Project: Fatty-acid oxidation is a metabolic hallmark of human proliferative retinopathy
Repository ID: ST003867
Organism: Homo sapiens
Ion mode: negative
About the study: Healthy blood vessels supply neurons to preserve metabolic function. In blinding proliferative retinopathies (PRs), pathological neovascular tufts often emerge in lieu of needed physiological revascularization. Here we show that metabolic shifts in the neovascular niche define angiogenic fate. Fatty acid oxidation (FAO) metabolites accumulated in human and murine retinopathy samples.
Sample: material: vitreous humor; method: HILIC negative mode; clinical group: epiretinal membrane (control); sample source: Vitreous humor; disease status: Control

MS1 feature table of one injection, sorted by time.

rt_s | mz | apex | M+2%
694 | 76.970 | 1.4e6 | -
695 | 136.991 | 4.2e5 | -
696 | 89.024 | 1.2e6 | -
696 | 76.970 | 1.5e6 | -
698 | 120.022 | 2.4e5 | -
699 | 76.970 | 1.5e6 | -
699 | 172.951 | 3.9e5 | -
699 | 293.891 | 1.4e6 | -
699 | 95.980 | 4.4e5 | -
699 | 294.943 | 3.0e5 | -
700 | 76.970 | 1.4e6 | -
700 | 89.024 | 1.3e6 | -
700 | 120.022 | 3.1e5 | -
701 | 89.024 | 1.3e6 | -
702 | 172.951 | 4.5e5 | -
703 | 76.970 | 1.5e6 | -
703 | 95.980 | 4.4e5 | -
705 | 116.929 | 3.5e5 | -
705 | 76.970 | 1.5e6 | -
705 | 208.935 | 4.3e5 | -
707 | 76.970 | 1.5e6 | -
707 | 89.024 | 1.2e6 | -
707 | 172.950 | 4.2e5 | -
707 | 164.012 | 2.0e5 | -
707 | 142.017 | 1.7e5 | -
709 | 212.085 | 1.6e5 | -
709 | 76.970 | 1.5e6 | -
710 | 89.024 | 1.2e6 | -
711 | 120.022 | 3.4e5 | -
711 | 116.929 | 3.2e5 | -
711 | 286.912 | 2.5e5 | -
711 | 247.041 | 3.7e5 | -
713 | 312.899 | 8.4e5 | -
714 | 89.024 | 1.1e6 | -
714 | 336.899 | 3.9e5 | -
716 | 155.947 | 8.1e5 | -
716 | 172.950 | 4.7e5 | -
716 | 120.022 | 2.7e5 | -
716 | 212.065 | 1.6e5 | -
716 | 156.944 | 6.1e5 | -
718 | 352.858 | 5.9e5 | -
719 | 76.970 | 1.4e6 | -
720 | 136.991 | 4.0e5 | -
721 | 76.970 | 1.5e6 | -
722 | 89.024 | 1.3e6 | -
722 | 165.051 | 6.0e5 | -
722 | 136.991 | 3.2e5 | -
722 | 430.836 | 8.1e5 | -
722 | 372.866 | 5.4e5 | -
723 | 209.041 | 1.2e6 | -
723 | 420.092 | 6.1e5 | -
723 | 172.950 | 4.4e5 | -
723 | 490.802 | 2.5e5 | -
723 | 187.046 | 9.3e5 | -
723 | 448.847 | 2.4e5 | -
723 | 165.051 | 5.3e5 | -
723 | 209.543 | 3.1e5 | -
724 | 89.024 | 1.1e6 | -
724 | 76.970 | 1.5e6 | -
724 | 187.548 | 2.2e5 | -
728 | 431.836 | 2.7e5 | -
728 | 89.024 | 1.2e6 | -
728 | 136.991 | 3.5e5 | -
729 | 172.951 | 4.0e5 | -
730 | 76.970 | 1.5e6 | -
730 | 136.991 | 3.1e5 | -
730 | 95.980 | 4.6e5 | -
731 | 155.947 | 8.3e5 | -
731 | 172.951 | 3.9e5 | -
731 | 120.022 | 2.7e5 | -
732 | 89.024 | 1.2e6 | -
732 | 136.991 | 3.4e5 | -
733 | 121.030 | 2.3e5 | -
734 | 89.024 | 1.2e6 | -
735 | 136.991 | 3.6e5 | -
735 | 172.950 | 3.4e5 | -
736 | 76.970 | 1.5e6 | -
737 | 89.024 | 1.2e6 | -
737 | 155.947 | 7.7e5 | -
737 | 172.952 | 3.3e5 | -
737 | 311.902 | 1.2e6 | -
737 | 95.980 | 4.5e5 | -
737 | 172.950 | 3.9e5 | -
738 | 120.022 | 2.4e5 | -
738 | 76.970 | 1.5e6 | -
739 | 76.970 | 1.4e6 | -
739 | 313.898 | 1.7e5 | -
740 | 95.980 | 4.4e5 | -
740 | 136.991 | 3.9e5 | -
740 | 89.024 | 1.3e6 | -
740 | 155.947 | 7.9e5 | -
740 | 116.929 | 3.1e5 | -
741 | 432.833 | 2.0e5 | -
742 | 136.991 | 3.9e5 | -
743 | 76.970 | 1.4e6 | -
743 | 172.952 | 3.4e5 | -
744 | 89.024 | 1.2e6 | -
745 | 76.970 | 1.5e6 | -
746 | 176.043 | 4.9e5 | -
746 | 95.980 | 4.6e5 | -
747 | 120.022 | 2.3e5 | -
747 | 172.950 | 3.7e5 | -
750 | 89.024 | 1.1e6 | -
750 | 76.970 | 1.4e6 | -
750 | 89.024 | 1.3e6 | -
751 | 420.092 | 6.5e5 | -
751 | 172.950 | 4.2e5 | -
751 | 165.553 | 1.6e5 | -
752 | 120.022 | 2.2e5 | -
752 | 120.022 | 2.5e5 | -
753 | 76.970 | 1.4e6 | -
753 | 371.869 | 7.9e5 | -
753 | 165.051 | 6.2e5 | -
753 | 209.543 | 3.5e5 | -
754 | 294.889 | 8.5e5 | -
754 | 95.980 | 4.3e5 | -
754 | 132.996 | 2.0e5 | -
754 | 508.813 | 3.3e5 | -
754 | 187.548 | 2.6e5 | -
754 | 209.041 | 1.3e6 | -
754 | 116.929 | 2.9e5 | -
755 | 187.046 | 8.5e5 | -
755 | 155.947 | 7.3e5 | -
757 | 172.952 | 3.6e5 | -
757 | 390.965 | 2.8e5 | -
758 | 89.024 | 1.2e6 | -
758 | 76.970 | 1.4e6 | -
758 | 136.991 | 3.8e5 | -
759 | 89.024 | 1.3e6 | -
760 | 116.929 | 2.9e5 | -
761 | 89.024 | 1.3e6 | -
763 | 273.388 | 2.0e5 | -
763 | 76.970 | 1.4e6 | -
763 | 95.980 | 4.2e5 | -
764 | 155.947 | 7.6e5 | -
764 | 89.024 | 1.1e6 | -
764 | 120.022 | 3.2e5 | -
765 | 172.950 | 3.9e5 | -
766 | 120.022 | 5.8e5 | -
767 | 176.043 | 5.1e5 | -
767 | 172.950 | 4.1e5 | -
767 | 155.947 | 7.3e5 | -
768 | 76.970 | 1.5e6 | -
768 | 142.017 | 7.0e5 | -
768 | 412.825 | 2.3e5 | -
768 | 550.769 | 1.8e5 | -
769 | 95.980 | 4.1e5 | -
769 | 136.991 | 3.7e5 | -
770 | 142.518 | 3.6e5 | -
770 | 89.024 | 1.2e6 | -
770 | 116.929 | 2.9e5 | -
771 | 89.024 | 1.2e6 | -
772 | 156.944 | 5.4e5 | -
772 | 142.518 | 1.0e6 | -
773 | 172.950 | 3.7e5 | -
775 | 156.999 | 1.9e5 | -
776 | 121.030 | 1.9e5 | -
776 | 121.025 | 2.6e5 | -
778 | 120.017 | 1.6e5 | -
778 | 121.024 | 1.8e5 | -
778 | 285.040 | 1.7e5 | -
778 | 121.030 | 2.0e5 | -
779 | 391.909 | 1.6e5 | -
779 | 76.970 | 1.2e6 | -
780 | 89.024 | 1.3e6 | -
780 | 155.947 | 7.1e5 | -
780 | 95.980 | 4.1e5 | -
781 | 136.991 | 4.1e5 | -
782 | 76.970 | 1.3e6 | -
783 | 89.024 | 1.3e6 | -
784 | 89.024 | 1.2e6 | -
786 | 76.970 | 1.3e6 | -
786 | 89.024 | 1.3e6 | -
787 | 172.950 | 3.8e5 | -
787 | 420.092 | 1.7e5 | -
787 | 136.991 | 3.4e5 | -
787 | 165.051 | 1.8e5 | -
789 | 142.017 | 1.1e6 | -
790 | 313.931 | 4.4e5 | -
791 | 89.024 | 1.3e6 | -
791 | 172.951 | 3.9e5 | -
792 | 172.951 | 3.8e5 | -
793 | 76.970 | 1.2e6 | -
793 | 120.022 | 1.3e6 | -
794 | 95.980 | 3.6e5 | -
795 | 89.024 | 1.3e6 | -
795 | 76.970 | 1.3e6 | -
797 | 76.970 | 1.2e6 | -
797 | 155.947 | 7.4e5 | -
797 | 136.991 | 3.8e5 | -
797 | 89.024 | 1.2e6 | -
797 | 142.017 | 5.8e5 | -
798 | 120.022 | 1.0e6 | -
798 | 172.951 | 3.7e5 | -
799 | 136.991 | 3.7e5 | -
799 | 89.024 | 1.2e6 | -
799 | 95.980 | 4.4e5 | -
800 | 76.970 | 1.2e6 | -
800 | 120.022 | 9.1e5 | -
800 | 117.019 | 2.2e5 | -
801 | 172.952 | 3.3e5 | -
801 | 76.970 | 1.3e6 | -
801 | 136.991 | 3.7e5 | -
801 | 120.022 | 8.7e5 | -
803 | 172.950 | 3.5e5 | -
803 | 136.991 | 3.6e5 | -
804 | 142.017 | 5.0e5 | -
804 | 136.991 | 3.8e5 | -
806 | 95.980 | 3.7e5 | -
807 | 172.950 | 4.1e5 | -
807 | 76.970 | 1.2e6 | -
807 | 120.022 | 6.7e5 | -
807 | 89.024 | 1.3e6 | -
807 | 155.947 | 7.4e5 | -
808 | 136.991 | 3.9e5 | -
808 | 116.929 | 2.7e5 | -
809 | 95.980 | 3.6e5 | -
809 | 89.024 | 1.2e6 | -
810 | 89.024 | 1.2e6 | -
810 | 172.952 | 3.3e5 | -
810 | 120.022 | 6.5e5 | -
810 | 76.970 | 1.2e6 | -
812 | 89.024 | 1.3e6 | -
812 | 155.947 | 7.6e5 | -
812 | 76.970 | 1.2e6 | -
816 | 76.970 | 1.1e6 | -
816 | 136.991 | 3.7e5 | -
817 | 89.024 | 1.4e6 | -
817 | 76.970 | 1.2e6 | -
817 | 172.951 | 3.3e5 | -
818 | 172.950 | 5.0e5 | -
819 | 95.980 | 3.6e5 | -
819 | 76.970 | 1.2e6 | -
820 | 76.970 | 1.2e6 | -
821 | 155.947 | 7.1e5 | -
821 | 76.970 | 1.3e6 | -
822 | 365.556 | 3.5e5 | -
823 | 95.980 | 4.1e5 | -
823 | 172.952 | 4.3e5 | -
823 | 115.004 | 1.6e5 | -
824 | 76.970 | 1.4e6 | -
824 | 243.368 | 3.7e5 | -
826 | 76.970 | 1.4e6 | -
826 | 89.024 | 1.4e6 | -
827 | 365.055 | 7.2e5 | -
827 | 116.929 | 2.8e5 | -
828 | 76.970 | 1.5e6 | -
828 | 176.043 | 8.3e5 | -
828 | 156.944 | 5.2e5 | -
828 | 155.947 | 7.9e5 | -
828 | 172.951 | 4.5e5 | -
829 | 120.022 | 4.1e5 | -
829 | 212.086 | 1.8e5 | -
829 | 89.024 | 1.5e6 | -
830 | 76.970 | 1.6e6 | -
830 | 156.944 | 5.2e5 | -
831 | 76.970 | 1.8e6 | -
831 | 89.024 | 1.5e6 | -
831 | 155.947 | 8.6e5 | -
831 | 156.001 | 2.8e5 | -
831 | 140.986 | 1.6e5 | -
832 | 243.034 | 7.8e5 | -
832 | 136.991 | 4.4e5 | -
832 | 212.085 | 1.8e5 | -
832 | 228.370 | 6.0e5 | -
832 | 120.022 | 3.5e5 | -
832 | 89.024 | 1.4e6 | -
832 | 119.017 | 4.3e5 | -
833 | 95.980 | 5.2e5 | -
833 | 136.991 | 4.6e5 | -
833 | 214.042 | 2.7e5 | -
833 | 76.970 | 1.7e6 | -
833 | 213.707 | 3.9e5 | -
833 | 410.084 | 1.6e6 | -
833 | 199.378 | 1.7e5 | -
834 | 116.929 | 3.2e5 | -
834 | 174.962 | 1.1e6 | -
834 | 120.022 | 3.2e5 | -
835 | 199.044 | 4.7e5 | -
835 | 228.705 | 2.5e5 | -
835 | 76.970 | 1.8e6 | -
835 | 155.947 | 9.0e5 | -
835 | 95.980 | 4.9e5 | -
835 | 273.388 | 3.5e5 | -
836 | 184.381 | 2.0e5 | -
836 | 273.053 | 6.4e5 | -
836 | 116.929 | 3.0e5 | -
836 | 234.976 | 2.3e5 | -
837 | 343.060 | 5.1e5 | -
837 | 175.035 | 1.7e5 | -
837 | 172.950 | 5.1e5 | -
837 | 89.024 | 1.6e6 | -
838 | 176.043 | 1.0e6 | -
838 | 173.961 | 2.1e5 | -
838 | 243.726 | 1.8e5 | -
839 | 89.024 | 1.6e6 | -
839 | 214.969 | 2.4e5 | -
839 | 343.561 | 2.2e5 | -
840 | 258.390 | 3.3e5 | -
840 | 155.947 | 9.7e5 | -
840 | 258.724 | 1.9e5 | -
842 | 95.980 | 5.8e5 | -
842 | 172.950 | 4.4e5 | -
842 | 175.036 | 1.6e5 | -
842 | 388.089 | 2.9e5 | -
842 | 136.991 | 4.6e5 | -
842 | 233.978 | 3.2e5 | -
843 | 76.970 | 1.9e6 | -
843 | 156.944 | 6.1e5 | -
844 | 178.051 | 1.7e5 | -
845 | 136.991 | 4.4e5 | -
845 | 119.017 | 5.6e5 | -
845 | 537.344 | 3.2e5 | -
845 | 407.281 | 1.0e6 | -
845 | 155.947 | 9.2e5 | -
845 | 108.996 | 6.5e5 | -
845 | 449.292 | 2.1e5 | -
846 | 176.043 | 1.3e6 | -
846 | 172.951 | 4.4e5 | -
846 | 96.977 | 3.7e5 | -
846 | 212.065 | 2.7e5 | -
846 | 408.284 | 2.3e5 | -
846 | 175.035 | 2.1e5 | -
847 | 89.024 | 1.6e6 | -
847 | 108.996 | 7.2e5 | -
847 | 95.980 | 5.1e5 | -
848 | 108.996 | 7.0e5 | -
848 | 627.360 | 1.6e5 | -
848 | 310.036 | 3.7e5 | -
848 | 212.085 | 2.5e5 | -
848 | 212.084 | 2.5e5 | -
849 | 95.980 | 5.5e5 | -
849 | 105.019 | 5.4e5 | -
849 | 132.996 | 2.5e5 | -
849 | 497.313 | 2.0e5 | -
849 | 214.082 | 1.6e5 | -
849 | 89.024 | 1.8e6 | -
849 | 425.292 | 3.7e5 | -
850 | 141.017 | 1.9e6 | -
850 | 172.951 | 4.2e5 | -
851 | 95.980 | 4.5e5 | -
852 | 76.970 | 1.8e6 | -
852 | 108.996 | 8.9e5 | -
852 | 173.009 | 6.2e5 | -
852 | 401.078 | 1.7e5 | -
852 | 512.331 | 5.4e5 | -
852 | 494.302 | 3.8e5 | -
852 | 554.372 | 2.2e5 | -
853 | 315.254 | 4.2e5 | -
853 | 390.255 | 2.5e5 | -
853 | 416.271 | 1.7e5 | -
853 | 434.300 | 2.1e5 | -
853 | 485.313 | 6.9e5 | -
853 | 364.239 | 2.2e5 | -
853 | 635.360 | 1.8e5 | -
853 | 76.970 | 1.8e6 | -
853 | 273.388 | 1.6e5 | -
854 | 467.302 | 2.0e5 | -
855 | 108.996 | 9.1e5 | -
855 | 493.318 | 2.3e5 | -
855 | 433.297 | 8.9e5 | -
855 | 468.287 | 4.8e5 | -
855 | 235.954 | 3.6e5 | -
856 | 105.019 | 5.5e5 | -
856 | 486.316 | 2.0e5 | -
856 | 307.098 | 6.9e5 | -
856 | 194.979 | 1.6e5 | -
856 | 76.970 | 1.8e6 | -
856 | 96.976 | 3.2e5 | -
856 | 212.085 | 2.6e5 | -
857 | 119.017 | 5.9e5 | -
857 | 212.067 | 2.2e5 | -
857 | 108.996 | 8.9e5 | -
858 | 76.970 | 1.7e6 | -
858 | 95.980 | 4.4e5 | -
858 | 213.075 | 1.7e5 | -
859 | 108.996 | 1.0e6 | -
859 | 272.089 | 1.7e5 | -
860 | 172.950 | 4.0e5 | -
860 | 599.382 | 2.1e5 | -
860 | 365.223 | 2.0e5 | -
860 | 233.155 | 2.7e5 | -
860 | 212.085 | 2.4e5 | -
862 | 136.991 | 3.7e5 | -
862 | 257.070 | 2.1e5 | -
862 | 155.947 | 8.2e5 | -
863 | 172.950 | 3.7e5 | -
863 | 175.035 | 2.3e5 | -
864 | 141.017 | 1.8e6 | -
864 | 172.952 | 3.3e5 | -
864 | 155.947 | 7.9e5 | -
865 | 281.249 | 2.0e5 | -
865 | 514.303 | 3.1e5 | -
865 | 451.308 | 1.6e5 | -
866 | 108.996 | 7.2e5 | -
866 | 138.020 | 2.0e5 | -
867 | 212.067 | 1.8e5 | -
868 | 76.970 | 1.5e6 | -
868 | 176.043 | 1.5e6 | -
868 | 212.086 | 2.2e5 | -
